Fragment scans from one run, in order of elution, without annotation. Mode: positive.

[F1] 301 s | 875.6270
[355.261, 42%]
[356.266, 9%]
[373.273, 25%]
[412.282, 8%]
[413.302, 100%]
[414.303, 49%]
[415.304, 12%]
[431.314, 67%]
[432.312, 31%]
[472.304, 9%]

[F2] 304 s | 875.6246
[355.261, 25%]
[373.272, 16%]
[399.324, 11%]
[412.286, 22%]
[413.303, 100%]
[414.304, 38%]
[417.334, 14%]
[430.295, 16%]
[431.313, 58%]
[432.314, 16%]

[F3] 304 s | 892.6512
[412.285, 42%]
[413.304, 100%]
[414.306, 40%]
[430.292, 48%]
[431.311, 97%]
[432.317, 26%]
[466.310, 34%]
[484.363, 35%]
[488.293, 39%]
[489.315, 26%]

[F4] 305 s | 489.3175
[119.086, 42%]
[173.140, 44%]
[184.072, 49%]
[197.131, 59%]
[413.262, 60%]
[431.277, 54%]
[432.276, 77%]
[470.277, 100%]
[471.244, 56%]
[486.242, 42%]

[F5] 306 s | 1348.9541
[414.298, 33%]
[415.301, 9%]
[432.309, 33%]
[433.312, 9%]
[450.319, 100%]
[451.323, 31%]
[452.326, 5%]
[899.636, 23%]
[900.640, 14%]
[901.643, 4%]

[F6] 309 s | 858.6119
[321.257, 3%]
[339.266, 9%]
[340.271, 2%]
[414.299, 100%]
[415.302, 29%]
[416.307, 4%]
[432.309, 21%]
[433.313, 6%]
[450.321, 12%]
[451.326, 3%]

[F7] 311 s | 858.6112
[321.258, 3%]
[339.268, 8%]
[356.294, 3%]
[414.299, 100%]
[415.302, 28%]
[416.304, 5%]
[432.311, 16%]
[433.313, 5%]
[450.317, 11%]
[472.306, 3%]

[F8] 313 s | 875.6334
[355.262, 46%]
[373.269, 27%]
[412.280, 16%]
[413.304, 100%]
[414.302, 68%]
[415.302, 17%]
[431.312, 57%]
[432.315, 34%]
[450.319, 14%]
[472.301, 12%]

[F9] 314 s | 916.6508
[339.268, 5%]
[412.282, 5%]
[414.298, 100%]
[415.301, 29%]
[416.304, 5%]
[432.309, 26%]
[433.314, 7%]
[450.319, 18%]
[451.323, 5%]
[472.301, 9%]

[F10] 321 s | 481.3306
[126.025, 100%]
[161.134, 27%]
[184.074, 74%]
[208.065, 26%]
[213.165, 40%]
[323.278, 45%]
[341.278, 60%]
[365.321, 25%]
[466.299, 58%]
[481.331, 31%]

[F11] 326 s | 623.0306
[331.951, 11%]
[393.968, 24%]
[413.976, 11%]
[415.970, 15%]
[455.985, 18%]
[475.994, 18%]
[477.987, 33%]
[540.005, 100%]
[558.016, 31%]
[623.032, 97%]

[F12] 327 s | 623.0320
[331.955, 13%]
[393.972, 28%]
[413.976, 15%]
[415.972, 13%]
[455.986, 20%]
[475.994, 20%]
[477.990, 40%]
[540.006, 95%]
[558.013, 32%]
[623.033, 100%]

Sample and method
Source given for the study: animalia
Mass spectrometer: maXis
Preparation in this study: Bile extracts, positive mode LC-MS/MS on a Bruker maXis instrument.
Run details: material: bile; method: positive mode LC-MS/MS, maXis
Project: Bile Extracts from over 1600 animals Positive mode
